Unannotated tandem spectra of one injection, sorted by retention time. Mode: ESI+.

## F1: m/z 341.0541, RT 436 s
91.0579 : 1.00
285.0092 : 0.28
73.0475 : 0.13
286.0096 : 0.13
287.0070 : 0.11
268.9771 : 0.08
303.0196 : 0.07
93.0547 : 0.05
269.9784 : 0.04

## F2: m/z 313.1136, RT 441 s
225.0427 : 1.00
91.0581 : 0.63
239.0948 : 0.19
226.0431 : 0.18
73.0475 : 0.11
227.0217 : 0.10
182.9767 : 0.09
240.0952 : 0.08
116.9666 : 0.07
299.0612 : 0.06
227.0410 : 0.05
156.9974 : 0.05
272.9710 : 0.04
241.0908 : 0.04

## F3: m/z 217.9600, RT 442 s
194.9434 : 1.00
217.9592 : 0.24
195.9432 : 0.13
191.0588 : 0.13
212.9538 : 0.13
130.0322 : 0.09
190.9532 : 0.09
209.0696 : 0.08
193.9470 : 0.08
151.0277 : 0.07
102.0553 : 0.06
172.9422 : 0.06
196.9403 : 0.06
149.0124 : 0.06
189.0429 : 0.05
192.9487 : 0.05
133.0174 : 0.05
173.0810 : 0.04
189.0865 : 0.04
129.0699 : 0.04
132.1020 : 0.04

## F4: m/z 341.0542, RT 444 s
91.0579 : 1.00
285.0091 : 0.45
268.9778 : 0.13
73.0475 : 0.12
286.0093 : 0.10
303.0199 : 0.10

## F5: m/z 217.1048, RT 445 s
217.1045 : 1.00
194.9434 : 0.30
212.9539 : 0.04
130.0323 : 0.03
195.9433 : 0.03
193.9471 : 0.03
191.0586 : 0.02
192.9482 : 0.02
102.0555 : 0.02
190.9536 : 0.02
149.0117 : 0.01
176.9326 : 0.01
189.0868 : 0.01

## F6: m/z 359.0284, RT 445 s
91.0579 : 1.00
359.0279 : 0.22
73.0475 : 0.15
342.9967 : 0.11
285.0093 : 0.08
343.9966 : 0.06
92.0564 : 0.05
93.0547 : 0.05

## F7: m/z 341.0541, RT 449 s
91.0578 : 1.00
285.0093 : 0.27
73.0474 : 0.13
286.0094 : 0.13
287.0068 : 0.09
268.9775 : 0.08
303.0192 : 0.07
92.0567 : 0.06
93.0548 : 0.05

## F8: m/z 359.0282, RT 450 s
91.0578 : 1.00
359.0275 : 0.25
73.0475 : 0.12
342.9956 : 0.09
93.0547 : 0.07
92.0564 : 0.06
285.0083 : 0.05
343.9975 : 0.04
344.9794 : 0.04

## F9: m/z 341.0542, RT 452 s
91.0579 : 1.00
285.0093 : 0.37
73.0475 : 0.13
286.0097 : 0.11
268.9780 : 0.11
303.0198 : 0.07
287.0076 : 0.06

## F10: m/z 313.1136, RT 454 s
225.0426 : 1.00
91.0582 : 0.67
239.0946 : 0.26
226.0429 : 0.22
73.0475 : 0.11
240.0948 : 0.11
182.9765 : 0.10
227.0217 : 0.10
241.0915 : 0.07
116.9661 : 0.07
272.9712 : 0.07
156.9973 : 0.05
299.0631 : 0.05
227.0403 : 0.05
149.0233 : 0.04

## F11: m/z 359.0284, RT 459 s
91.0578 : 1.00
359.0277 : 0.21
73.0475 : 0.13
342.9961 : 0.11
285.0095 : 0.08
343.9969 : 0.05
93.0548 : 0.05

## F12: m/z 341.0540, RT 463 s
91.0579 : 1.00
285.0091 : 0.28
286.0092 : 0.13
73.0475 : 0.12
287.0070 : 0.10
268.9774 : 0.09
303.0193 : 0.06
92.0566 : 0.06
93.0547 : 0.05
269.9770 : 0.04

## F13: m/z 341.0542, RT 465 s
91.0578 : 1.00
285.0090 : 0.35
73.0474 : 0.14
286.0095 : 0.10
268.9776 : 0.10
303.0200 : 0.09
287.0068 : 0.06

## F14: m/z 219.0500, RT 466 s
217.1044 : 1.00
194.9434 : 0.26
191.0589 : 0.11
205.1585 : 0.07
209.0694 : 0.06
151.0277 : 0.05
189.0432 : 0.05
196.9399 : 0.04

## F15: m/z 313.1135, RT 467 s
225.0426 : 1.00
91.0581 : 0.71
239.0944 : 0.27
226.0429 : 0.23
73.0474 : 0.12
240.0953 : 0.11
227.0216 : 0.10
182.9765 : 0.09
116.9664 : 0.07
227.0406 : 0.06
156.9967 : 0.06
241.0921 : 0.05
272.9710 : 0.05
149.0230 : 0.04
221.0840 : 0.04

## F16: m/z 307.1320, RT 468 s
209.1646 : 1.00
96.0812 : 0.42
227.1751 : 0.39
210.1681 : 0.14
283.0291 : 0.12
268.9780 : 0.11
226.1920 : 0.09
305.1560 : 0.07
98.9845 : 0.05
228.1785 : 0.04
285.0450 : 0.04

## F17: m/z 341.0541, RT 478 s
91.0579 : 1.00
285.0092 : 0.35
73.0475 : 0.13
286.0095 : 0.11
268.9777 : 0.10
303.0196 : 0.08
287.0076 : 0.06

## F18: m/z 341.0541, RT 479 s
91.0579 : 1.00
285.0091 : 0.27
286.0093 : 0.12
73.0474 : 0.12
287.0066 : 0.09
268.9773 : 0.08
303.0197 : 0.07
92.0565 : 0.07
93.0549 : 0.05

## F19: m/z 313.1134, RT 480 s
225.0426 : 1.00
91.0582 : 0.68
239.0948 : 0.27
226.0433 : 0.20
73.0474 : 0.12
240.0957 : 0.11
227.0214 : 0.09
116.9664 : 0.08
241.0921 : 0.08
156.9974 : 0.07
182.9762 : 0.07
149.0228 : 0.05
215.0387 : 0.05
272.9713 : 0.05
227.0411 : 0.05
299.0613 : 0.05
197.0285 : 0.04
221.0843 : 0.04
92.0573 : 0.04

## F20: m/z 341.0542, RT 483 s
91.0578 : 1.00
285.0091 : 0.41
73.0474 : 0.13
268.9776 : 0.12
286.0097 : 0.11
303.0196 : 0.10

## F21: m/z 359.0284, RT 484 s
91.0578 : 1.00
359.0274 : 0.21
73.0474 : 0.16
342.9955 : 0.10
343.9974 : 0.07
285.0082 : 0.06
93.0548 : 0.06

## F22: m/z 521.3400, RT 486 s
102.0917 : 1.00
485.3578 : 0.54
302.1960 : 0.24
486.3615 : 0.14
184.1695 : 0.09
167.0550 : 0.07
123.1167 : 0.07
91.0577 : 0.07
103.0949 : 0.05
299.0621 : 0.05
300.0610 : 0.05
128.1071 : 0.04

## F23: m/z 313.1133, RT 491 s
225.0426 : 1.00
91.0582 : 0.73
239.0945 : 0.34
226.0430 : 0.22
240.0957 : 0.12
227.0215 : 0.12
73.0474 : 0.11
241.0917 : 0.10
215.0397 : 0.09
116.9665 : 0.08
227.0410 : 0.07
182.9762 : 0.07
149.0231 : 0.06
156.9971 : 0.06
299.0611 : 0.06
272.9706 : 0.05
92.0573 : 0.05
268.9778 : 0.04

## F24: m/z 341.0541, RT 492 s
91.0578 : 1.00
285.0091 : 0.35
73.0474 : 0.13
268.9777 : 0.10
286.0094 : 0.09
303.0197 : 0.08
287.0070 : 0.07
92.0564 : 0.04

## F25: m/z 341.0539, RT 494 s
91.0579 : 1.00
285.0092 : 0.40
73.0475 : 0.14
268.9778 : 0.12
303.0196 : 0.10
286.0093 : 0.09
92.0567 : 0.04

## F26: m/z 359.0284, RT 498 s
91.0578 : 1.00
359.0273 : 0.19
73.0474 : 0.14
342.9960 : 0.11
285.0096 : 0.07
92.0564 : 0.06
343.9965 : 0.05
93.0548 : 0.04

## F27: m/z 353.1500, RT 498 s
219.0537 : 1.00
191.0588 : 0.36
91.0578 : 0.21
237.0642 : 0.20
209.0696 : 0.16
285.0088 : 0.15
307.1423 : 0.10
118.0865 : 0.09
220.0569 : 0.08
251.0077 : 0.05
189.0436 : 0.04

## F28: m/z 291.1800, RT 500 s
157.0834 : 1.00
160.0602 : 0.49
132.0655 : 0.26
158.0867 : 0.08

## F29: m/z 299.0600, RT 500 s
89.0602 : 1.00
133.0859 : 0.55
299.0609 : 0.46
177.1118 : 0.11
283.0286 : 0.08
283.1745 : 0.07
91.0578 : 0.07
225.0424 : 0.07
227.0391 : 0.04

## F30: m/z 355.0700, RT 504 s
91.0578 : 1.00
219.0536 : 0.76
285.0090 : 0.31
191.0588 : 0.30
237.0638 : 0.16
73.0474 : 0.14
209.0691 : 0.11
220.0564 : 0.11
342.9962 : 0.09
303.0189 : 0.07
307.1421 : 0.06
286.0096 : 0.06
292.9955 : 0.05
251.0078 : 0.05
118.0863 : 0.04
355.0692 : 0.04

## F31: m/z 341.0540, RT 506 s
91.0579 : 1.00
285.0093 : 0.41
73.0475 : 0.13
268.9778 : 0.11
303.0200 : 0.10
286.0098 : 0.09

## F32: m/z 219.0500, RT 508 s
217.1045 : 1.00
191.0589 : 0.13
189.0430 : 0.05
209.0695 : 0.05
133.0173 : 0.05

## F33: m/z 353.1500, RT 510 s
219.0538 : 1.00
191.0589 : 0.38
91.0579 : 0.21
118.0865 : 0.21
237.0642 : 0.19
209.0694 : 0.15
285.0091 : 0.11
220.0568 : 0.09
307.1420 : 0.08

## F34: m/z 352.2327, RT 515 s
118.0864 : 1.00
219.0537 : 0.30
191.0589 : 0.20
59.0499 : 0.15
209.0695 : 0.10
178.1074 : 0.09
237.0644 : 0.08
119.0898 : 0.06

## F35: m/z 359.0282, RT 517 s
91.0579 : 1.00
359.0280 : 0.19
73.0474 : 0.14
87.0447 : 0.09
342.9964 : 0.09
285.0096 : 0.08
343.9969 : 0.05

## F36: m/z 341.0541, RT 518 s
91.0579 : 1.00
285.0092 : 0.42
73.0475 : 0.14
268.9780 : 0.12
286.0096 : 0.11
303.0193 : 0.11

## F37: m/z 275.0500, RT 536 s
275.0481 : 1.00
116.0709 : 0.01
160.1229 : 0.01
74.0607 : 0.01
273.1672 : 0.01
188.0910 : 0.01
123.1170 : 0.01
161.0122 : 0.01
194.0837 : 0.01
187.1076 : 0.01
202.1072 : 0.01
220.9589 : 0.01
196.1123 : 0.01
247.1795 : 0.01
273.1303 : 0.01

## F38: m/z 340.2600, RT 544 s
340.2588 : 1.00
91.0578 : 0.80
285.0091 : 0.44
73.0474 : 0.14
303.0200 : 0.11
268.9782 : 0.10
286.0096 : 0.09
114.0915 : 0.05
228.1589 : 0.05

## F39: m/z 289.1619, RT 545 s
289.1612 : 1.00
104.0710 : 0.02
74.0607 : 0.02
202.1077 : 0.02
167.0703 : 0.02
123.1168 : 0.02
81.0705 : 0.01
86.0604 : 0.01
157.0834 : 0.01
143.0938 : 0.01
209.0804 : 0.01
84.0811 : 0.01
58.0658 : 0.01
113.0597 : 0.01
145.0493 : 0.01
57.0707 : 0.01

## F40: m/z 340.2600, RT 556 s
91.0579 : 1.00
285.0092 : 0.54
340.2590 : 0.22
73.0475 : 0.14
268.9778 : 0.13
286.0096 : 0.12
303.0196 : 0.12

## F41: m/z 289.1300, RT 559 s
187.1226 : 1.00
123.1170 : 0.72
287.1448 : 0.69
202.1069 : 0.50
167.0697 : 0.47
209.0798 : 0.44
227.1155 : 0.43
143.0939 : 0.40

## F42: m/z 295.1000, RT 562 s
225.0426 : 1.00
91.0579 : 0.67
132.0655 : 0.25
160.0603 : 0.22
226.0429 : 0.18
283.0298 : 0.13
227.0217 : 0.10
73.0475 : 0.09

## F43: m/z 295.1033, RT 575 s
225.0428 : 1.00
91.0579 : 0.67
132.0657 : 0.23
160.0603 : 0.21
226.0431 : 0.17
283.0300 : 0.12
227.0220 : 0.11
73.0474 : 0.09
72.0816 : 0.05

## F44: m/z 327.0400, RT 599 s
98.9845 : 1.00
89.0602 : 0.25
91.0578 : 0.15
133.0859 : 0.11
174.9920 : 0.07
268.9778 : 0.05

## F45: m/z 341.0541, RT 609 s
91.0578 : 1.00
285.0091 : 0.39
73.0475 : 0.13
268.9776 : 0.10
303.0197 : 0.10
286.0096 : 0.09
89.0602 : 0.08
133.0858 : 0.04

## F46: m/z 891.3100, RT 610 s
214.0043 : 1.00
212.0065 : 0.87
225.0896 : 0.37
224.1065 : 0.33
242.1168 : 0.29
207.1125 : 0.26
197.0952 : 0.22
196.1118 : 0.21
200.1059 : 0.18
226.0037 : 0.10
138.0549 : 0.09
179.0848 : 0.07
619.6974 : 0.07
171.0764 : 0.07
243.1211 : 0.06
215.0069 : 0.06
161.0919 : 0.06
201.1018 : 0.06
773.4566 : 0.05
807.9736 : 0.05
213.0082 : 0.05
169.1007 : 0.05

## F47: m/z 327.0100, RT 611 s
98.9845 : 1.00
89.0602 : 0.26
91.0578 : 0.16
133.0859 : 0.12
174.9920 : 0.07
268.9778 : 0.06

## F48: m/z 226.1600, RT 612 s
207.1854 : 1.00
89.0602 : 0.36
195.1225 : 0.23
133.0859 : 0.20
208.1887 : 0.18
226.1590 : 0.08
181.9505 : 0.06
107.0707 : 0.05
151.0962 : 0.04

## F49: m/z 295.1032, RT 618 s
225.0426 : 1.00
91.0579 : 0.63
226.0429 : 0.20
132.0656 : 0.20
160.0603 : 0.18
283.0300 : 0.12
227.0218 : 0.11
73.0474 : 0.10
89.0603 : 0.04

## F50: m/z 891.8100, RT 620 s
214.0046 : 1.00
212.0066 : 0.77
207.1126 : 0.26
225.0907 : 0.22
215.0079 : 0.12
201.1016 : 0.10
197.0962 : 0.10
224.1066 : 0.10
242.1167 : 0.09
200.1066 : 0.09
161.0917 : 0.09
213.0095 : 0.09
141.0658 : 0.08
226.0040 : 0.07
169.0606 : 0.07
189.0865 : 0.06
144.0807 : 0.06
184.9778 : 0.06
302.0190 : 0.05
297.0228 : 0.05

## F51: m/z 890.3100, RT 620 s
212.0067 : 1.00
214.0046 : 0.93
207.1125 : 0.32
225.0908 : 0.26
201.1016 : 0.12
197.0963 : 0.11
141.0654 : 0.11
161.0922 : 0.10
242.1181 : 0.10
213.0097 : 0.10
224.1062 : 0.09
200.1065 : 0.08
224.0063 : 0.08
182.9802 : 0.07
171.0764 : 0.07
189.0861 : 0.07
169.0604 : 0.07
342.0433 : 0.06
165.1021 : 0.06
338.1435 : 0.06
143.0814 : 0.05
300.0219 : 0.05

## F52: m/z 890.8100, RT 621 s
214.0045 : 1.00
212.0065 : 0.96
207.1125 : 0.27
225.0904 : 0.26
197.0957 : 0.13
201.1013 : 0.13
161.0918 : 0.11
213.0104 : 0.10
141.0661 : 0.09
224.1059 : 0.08
338.1452 : 0.08
242.1172 : 0.08
226.0043 : 0.08
215.0070 : 0.07
144.0806 : 0.07
171.0761 : 0.07
224.0060 : 0.07
189.0860 : 0.07
169.0602 : 0.07
200.1062 : 0.06
297.0233 : 0.06
189.1022 : 0.06

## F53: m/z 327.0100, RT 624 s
98.9845 : 1.00
89.0602 : 0.26
91.0578 : 0.16
133.0859 : 0.11
174.9921 : 0.08
268.9778 : 0.06

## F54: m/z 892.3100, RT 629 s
214.0048 : 1.00
212.0069 : 0.70
225.0909 : 0.35
207.1127 : 0.27
224.1062 : 0.25
242.1177 : 0.21
197.0961 : 0.19
196.1113 : 0.14
200.1067 : 0.12
215.0078 : 0.11
610.6913 : 0.10
619.7034 : 0.09
161.0919 : 0.09
144.0806 : 0.06
225.1102 : 0.06
169.1010 : 0.06
226.0054 : 0.05
338.1438 : 0.05
138.0549 : 0.05
189.0863 : 0.05
226.0944 : 0.05
721.2589 : 0.04

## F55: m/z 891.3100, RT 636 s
214.0045 : 1.00
212.0067 : 0.87
207.1125 : 0.30
225.0906 : 0.23
201.1021 : 0.13
242.1171 : 0.11
161.0916 : 0.11
213.0106 : 0.10
141.0658 : 0.10
197.0958 : 0.10
215.0083 : 0.09
338.1447 : 0.09
224.1063 : 0.08
189.0866 : 0.08
200.1075 : 0.08
169.0606 : 0.07
143.0815 : 0.07
226.0044 : 0.06
224.0066 : 0.06
196.1116 : 0.05
182.9801 : 0.05
300.0216 : 0.05

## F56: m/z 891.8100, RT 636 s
214.0046 : 1.00
212.0067 : 0.77
207.1126 : 0.28
225.0908 : 0.19
197.0963 : 0.13
161.0920 : 0.11
215.0076 : 0.11
242.1165 : 0.11
224.1066 : 0.09
141.0655 : 0.09
201.1019 : 0.09
200.1066 : 0.08
226.0041 : 0.07
184.9780 : 0.07
213.0099 : 0.06
169.0604 : 0.06
338.1448 : 0.06
171.0766 : 0.06
145.0882 : 0.06
189.0864 : 0.05
165.1025 : 0.05
162.0912 : 0.05

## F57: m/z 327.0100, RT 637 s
98.9846 : 1.00
89.0602 : 0.27
91.0579 : 0.15
133.0859 : 0.11
174.9921 : 0.08
268.9777 : 0.06

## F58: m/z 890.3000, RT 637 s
212.0068 : 1.00
214.0047 : 0.86
207.1126 : 0.31
225.0908 : 0.27
197.0962 : 0.15
201.1018 : 0.13
213.0110 : 0.12
161.0918 : 0.11
141.0653 : 0.11
224.1068 : 0.11
242.1175 : 0.09
200.1064 : 0.09
169.0603 : 0.08
338.1451 : 0.07
189.0866 : 0.07
171.0763 : 0.07
300.0217 : 0.06
182.9799 : 0.06
165.1022 : 0.06
224.0063 : 0.05
144.0802 : 0.05

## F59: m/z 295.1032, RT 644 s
225.0427 : 1.00
91.0579 : 0.67
226.0429 : 0.21
160.0604 : 0.16
132.0655 : 0.15
227.0218 : 0.12
283.0300 : 0.12
73.0475 : 0.12
276.1952 : 0.08
269.0145 : 0.04
207.0538 : 0.04

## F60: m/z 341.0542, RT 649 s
91.0579 : 1.00
285.0091 : 0.42
73.0474 : 0.13
268.9778 : 0.11
118.0865 : 0.11
286.0095 : 0.10
303.0198 : 0.10

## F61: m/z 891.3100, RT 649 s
214.0047 : 1.00
212.0068 : 0.78
225.0903 : 0.32
207.1126 : 0.31
240.1008 : 0.29
197.0954 : 0.25
224.1063 : 0.21
242.1165 : 0.20
201.1008 : 0.18
196.1120 : 0.08
200.1072 : 0.07
209.0965 : 0.07
226.0036 : 0.07
161.0916 : 0.06
253.8587 : 0.06
171.0775 : 0.06
342.0432 : 0.06
141.0655 : 0.05
226.0933 : 0.05
184.9785 : 0.05
169.0607 : 0.05
300.0203 : 0.05

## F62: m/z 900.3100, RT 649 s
240.1015 : 1.00
214.0047 : 0.53
212.0067 : 0.42
241.1046 : 0.19
207.1123 : 0.17
225.0894 : 0.16
212.1062 : 0.13
198.0906 : 0.09
224.1065 : 0.08
197.0960 : 0.08
242.1169 : 0.05
200.1066 : 0.04
161.0916 : 0.04
619.7044 : 0.04

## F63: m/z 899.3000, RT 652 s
240.1016 : 1.00
214.0048 : 0.47
212.0066 : 0.37
207.1121 : 0.17
241.1045 : 0.15
225.0907 : 0.10
212.1060 : 0.10
338.1449 : 0.04

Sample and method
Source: Theonella swinhoei
Instrument: Q Exactive
Preparation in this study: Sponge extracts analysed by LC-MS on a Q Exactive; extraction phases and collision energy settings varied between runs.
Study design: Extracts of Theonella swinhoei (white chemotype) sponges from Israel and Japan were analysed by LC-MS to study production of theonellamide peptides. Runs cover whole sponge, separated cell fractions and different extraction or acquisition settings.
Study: Theonella swinhoei (white chemotype)
